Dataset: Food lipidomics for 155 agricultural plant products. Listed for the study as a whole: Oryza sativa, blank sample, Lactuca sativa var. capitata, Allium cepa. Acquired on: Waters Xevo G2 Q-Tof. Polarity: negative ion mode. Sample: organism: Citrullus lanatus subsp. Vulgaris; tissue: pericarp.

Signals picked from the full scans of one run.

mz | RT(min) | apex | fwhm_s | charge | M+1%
134.034 | 0.05 | 2.2e2 | 1 | - | -
124.891 | 0.06 | 1.8e2 | 2 | - | -
341.047 | 0.06 | 4.7e2 | 4 | - | -
430.625 | 0.06 | 2.0e2 | 2 | - | -
121.038 | 0.07 | 2.8e2 | 3 | - | -
134.867 | 0.08 | 3.3e2 | 4 | - | -
132.870 | 0.08 | 2.1e2 | 1 | - | -
134.864 | 0.08 | 4.3e2 | 2 | - | -
243.899 | 0.09 | 2.7e2 | 6 | - | -
299.005 | 0.09 | 2.1e2 | 2 | - | -
180.924 | 0.10 | 2.8e2 | 4 | - | -
256.953 | 0.10 | 2.2e2 | 3 | - | -
206.972 | 0.11 | 4.1e2 | 1 | - | -
143.865 | 0.11 | 2.8e2 | 3 | - | -
127.872 | 0.12 | 2.0e2 | 3 | - | -
255.826 | 0.12 | 3.7e2 | 2 | - | -
180.841 | 0.13 | 6.5e2 | 2 | - | -
134.864 | 0.13 | 4.7e2 | 3 | - | -
195.811 | 0.14 | 5.2e2 | 5 | - | -
214.880 | 0.14 | 4.5e2 | 1 | - | -
146.934 | 0.14 | 2.5e2 | 2 | - | -
149.915 | 0.14 | 2.0e2 | 2 | - | -
322.714 | 0.14 | 2.1e2 | 2 | - | -
106.038 | 0.14 | 1.7e2 | 2 | - | -
148.054 | 0.15 | 2.3e2 | 3 | - | -
214.878 | 0.16 | 4.2e2 | 3 | - | -
125.872 | 0.16 | 2.5e2 | 3 | - | -
219.849 | 0.16 | 5.4e2 | 3 | - | -
146.878 | 0.16 | 1.7e2 | 2 | - | -
132.869 | 0.17 | 3.4e2 | 4 | - | -
189.855 | 0.17 | 3.3e2 | 2 | - | -
144.880 | 0.17 | 2.2e2 | 2 | - | -
180.919 | 0.17 | 2.1e2 | 2 | - | -
123.056 | 0.17 | 1.7e2 | 3 | - | -
341.053 | 0.17 | 2.0e2 | 3 | - | -
142.883 | 0.18 | 2.2e2 | 3 | - | -
257.817 | 0.18 | 2.1e2 | 2 | - | -
305.942 | 0.19 | 2.2e2 | 2 | - | -
136.865 | 0.19 | 2.2e2 | 1 | - | -
123.051 | 0.19 | 1.9e2 | 1 | - | -
195.909 | 0.19 | 2.7e2 | 4 | - | -
136.053 | 0.19 | 2.0e2 | 2 | - | -
257.822 | 0.21 | 2.7e2 | 2 | - | -
322.709 | 0.21 | 3.1e2 | 2 | - | -
132.869 | 0.22 | 4.4e2 | 2 | - | -
109.039 | 0.23 | 6.0e2 | 10 | - | -
503.158 | 0.23 | 2.2e2 | 7 | - | -
584.198 | 0.23 | 5.5e2 | 5 | - | -
119.026 | 0.23 | 2.4e2 | 8 | - | -
773.248 | 0.25 | 5.3e2 | 5 | - | -
885.278 | 0.25 | 4.4e2 | 4 | - | -
726.237 | 0.25 | 4.0e2 | 6 | 1 | 53
915.283 | 0.27 | 5.6e2 | 4 | - | -
177.040 | 0.27 | 4.9e2 | 5 | - | -
578.198 | 0.27 | 3.9e2 | 7 | - | -
623.141 | 0.27 | 3.8e2 | 8 | - | -
657.220 | 0.27 | 3.8e2 | 7 | - | -
479.151 | 0.27 | 3.5e2 | 4 | - | -
158.978 | 0.27 | 2.8e2 | 7 | - | -
159.028 | 0.27 | 1.9e2 | 4 | - | -
111.009 | 0.30 | 6.5e2 | 5 | - | -
145.014 | 0.30 | 5.2e2 | 6 | - | -
431.154 | 0.30 | 5.1e2 | 6 | - | -
263.125 | 0.30 | 3.4e2 | 5 | - | -
355.106 | 0.30 | 3.3e2 | 7 | - | -
786.254 | 0.30 | 3.2e2 | 7 | - | -
147.070 | 0.30 | 3.0e2 | 6 | - | -
453.132 | 0.30 | 3.0e2 | 6 | - | -
191.019 | 0.30 | 2.2e2 | 5 | - | -
405.109 | 0.31 | 4.2e2 | 7 | - | -
653.159 | 0.31 | 3.2e2 | 7 | - | -
236.004 | 0.31 | 3.2e2 | 5 | - | -
516.204 | 0.31 | 3.0e2 | 4 | - | -
100.934 | 0.31 | 3.0e2 | 6 | - | -
117.018 | 0.32 | 3.2e2 | 4 | - | -
609.131 | 0.32 | 2.2e2 | 3 | - | -
123.055 | 0.32 | 1.8e2 | 7 | - | -
121.040 | 0.33 | 3.4e2 | 3 | - | -
787.273 | 0.33 | 3.0e2 | 8 | - | -
320.716 | 0.34 | 2.1e2 | 5 | - | -
148.049 | 0.35 | 2.7e2 | 8 | - | -
146.967 | 0.35 | 2.1e2 | 2 | - | -
136.861 | 0.35 | 2.0e2 | 1 | - | -
143.040 | 0.36 | 2.0e2 | 1 | - | -
121.031 | 0.36 | 1.8e2 | 2 | - | -
162.838 | 0.36 | 4.5e2 | 2 | - | -
451.129 | 0.36 | 3.6e2 | 2 | - | -
214.879 | 0.37 | 2.6e2 | 2 | - | -
256.951 | 0.38 | 3.5e2 | 2 | - | -
320.718 | 0.38 | 3.0e2 | 3 | - | -
298.999 | 0.38 | 2.4e2 | 2 | - | -
257.819 | 0.38 | 1.7e2 | 1 | - | -
197.809 | 0.38 | 4.1e2 | 3 | - | -
182.836 | 0.38 | 2.5e2 | 3 | - | -
199.807 | 0.38 | 2.3e2 | 2 | - | -
160.844 | 0.39 | 4.2e2 | 3 | - | -
341.050 | 0.39 | 2.2e2 | 3 | - | -
130.043 | 0.39 | 2.0e2 | 2 | - | -
168.888 | 0.39 | 4.0e2 | 2 | - | -
210.952 | 0.39 | 3.6e2 | 2 | - | -
162.843 | 0.39 | 3.4e2 | 2 | - | -
243.901 | 0.39 | 2.9e2 | 2 | - | -
206.965 | 0.40 | 3.7e2 | 1 | - | -
106.043 | 0.40 | 1.9e2 | 6 | - | -
146.940 | 0.40 | 2.9e2 | 5 | - | -
329.234 | 0.40 | 1.9e2 | 2 | - | -
132.869 | 0.41 | 5.6e2 | 4 | - | -
324.714 | 0.41 | 2.8e2 | 2 | - | -
166.907 | 0.41 | 1.7e2 | 3 | - | -
180.926 | 0.41 | 6.4e2 | 2 | - | -
136.863 | 0.41 | 3.0e2 | 3 | - | -
142.886 | 0.41 | 1.9e2 | 3 | - | -
178.978 | 0.41 | 4.1e2 | 3 | - | -
253.002 | 0.42 | 2.2e2 | 2 | - | -
102.949 | 0.42 | 2.0e2 | 3 | - | -
134.865 | 0.42 | 6.0e2 | 4 | - | -
182.921 | 0.42 | 5.5e2 | 3 | - | -
214.878 | 0.42 | 3.1e2 | 2 | - | -
136.867 | 0.42 | 2.6e2 | 3 | - | -
123.054 | 0.42 | 1.9e2 | 1 | - | -
146.966 | 0.42 | 1.7e2 | 3 | - | -
276.744 | 0.43 | 1.9e2 | 2 | - | -
320.711 | 0.43 | 2.1e2 | 3 | - | -
187.865 | 0.43 | 5.1e2 | 1 | - | -
168.889 | 0.43 | 4.4e2 | 1 | - | -
219.850 | 0.44 | 3.9e2 | 2 | - | -
210.948 | 0.44 | 3.8e2 | 3 | - | -
160.842 | 0.44 | 3.2e2 | 2 | - | -
144.882 | 0.44 | 2.1e2 | 5 | - | -
141.869 | 0.44 | 4.3e2 | 4 | - | -
206.973 | 0.44 | 4.0e2 | 3 | - | -
143.868 | 0.44 | 3.1e2 | 1 | - | -
180.920 | 0.45 | 4.2e2 | 1 | - | -
178.981 | 0.45 | 5.3e2 | 3 | - | -
256.954 | 0.45 | 2.3e2 | 2 | - | -
191.860 | 0.46 | 1.9e2 | 2 | - | -
162.837 | 0.46 | 3.9e2 | 4 | - | -
322.713 | 0.46 | 3.2e2 | 2 | - | -
143.863 | 0.46 | 2.2e2 | 2 | - | -
243.900 | 0.47 | 2.8e2 | 2 | - | -
146.970 | 0.47 | 1.7e2 | 2 | - | -
180.924 | 0.47 | 2.3e2 | 4 | - | -
195.810 | 0.48 | 5.1e2 | 1 | - | -
189.860 | 0.48 | 4.3e2 | 7 | - | -
164.834 | 0.48 | 2.9e2 | 2 | - | -
261.901 | 0.48 | 2.1e2 | 2 | - | -
182.923 | 0.48 | 2.1e2 | 2 | - | -
134.040 | 0.49 | 3.6e2 | 2 | - | -
130.046 | 0.49 | 1.8e2 | 2 | - | -
100.935 | 0.49 | 2.5e2 | 3 | - | -
144.879 | 0.50 | 2.1e2 | 4 | - | -
207.836 | 0.50 | 1.8e2 | 3 | - | -
303.942 | 0.51 | 3.2e2 | 2 | - | -
322.714 | 0.51 | 2.6e2 | 2 | - | -
255.823 | 0.51 | 3.7e2 | 2 | - | -
178.975 | 0.51 | 2.5e2 | 2 | - | -
148.052 | 0.51 | 2.5e2 | 2 | - | -
136.865 | 0.52 | 2.5e2 | 2 | - | -
243.899 | 0.53 | 3.8e2 | 5 | - | -
134.865 | 0.53 | 2.5e2 | 1 | - | -
142.881 | 0.53 | 2.2e2 | 5 | - | -
141.866 | 0.53 | 3.1e2 | 8 | - | -
143.865 | 0.53 | 1.7e2 | 2 | - | -
255.826 | 0.54 | 3.2e2 | 3 | - | -
341.051 | 0.54 | 1.9e2 | 1 | - | -
160.843 | 0.54 | 5.8e2 | 8 | - | -
132.869 | 0.54 | 3.2e2 | 4 | - | -
130.038 | 0.54 | 1.8e2 | 3 | - | -
110.027 | 0.54 | 1.8e2 | 2 | - | -
214.881 | 0.55 | 3.0e2 | 1 | - | -
199.807 | 0.56 | 4.0e2 | 3 | - | -
121.041 | 0.56 | 2.8e2 | 2 | - | -
137.008 | 0.56 | 2.1e2 | 5 | - | -
191.854 | 0.57 | 1.9e2 | 1 | - | -
148.047 | 0.57 | 1.8e2 | 2 | - | -
195.907 | 0.57 | 3.0e2 | 2 | - | -
178.976 | 0.58 | 3.8e2 | 3 | - | -
134.865 | 0.58 | 2.8e2 | 3 | - | -
144.881 | 0.59 | 2.2e2 | 4 | - | -
189.858 | 0.59 | 5.7e2 | 3 | - | -
320.721 | 0.59 | 2.4e2 | 2 | - | -
207.835 | 0.59 | 2.1e2 | 2 | - | -
309.205 | 0.59 | 1.9e2 | 2 | - | -
303.941 | 0.59 | 1.8e2 | 3 | - | -
256.950 | 0.59 | 2.4e2 | 2 | - | -
123.055 | 0.59 | 2.0e2 | 1 | - | -
168.887 | 0.60 | 4.8e2 | 7 | - | -
341.048 | 0.60 | 2.4e2 | 3 | - | -
216.876 | 0.60 | 1.7e2 | 2 | - | -
255.821 | 0.61 | 3.0e2 | 2 | - | -
121.044 | 0.61 | 1.8e2 | 2 | - | -
180.922 | 0.61 | 2.5e2 | 2 | - | -
141.870 | 0.61 | 4.5e2 | 4 | - | -
322.713 | 0.61 | 2.7e2 | 3 | - | -
322.707 | 0.64 | 4.4e2 | 1 | - | -
182.925 | 0.64 | 2.1e2 | 2 | - | -
180.843 | 0.64 | 5.6e2 | 3 | - | -
199.805 | 0.64 | 3.6e2 | 2 | - | -
299.005 | 0.64 | 3.2e2 | 2 | - | -
162.843 | 0.64 | 2.8e2 | 1 | - | -
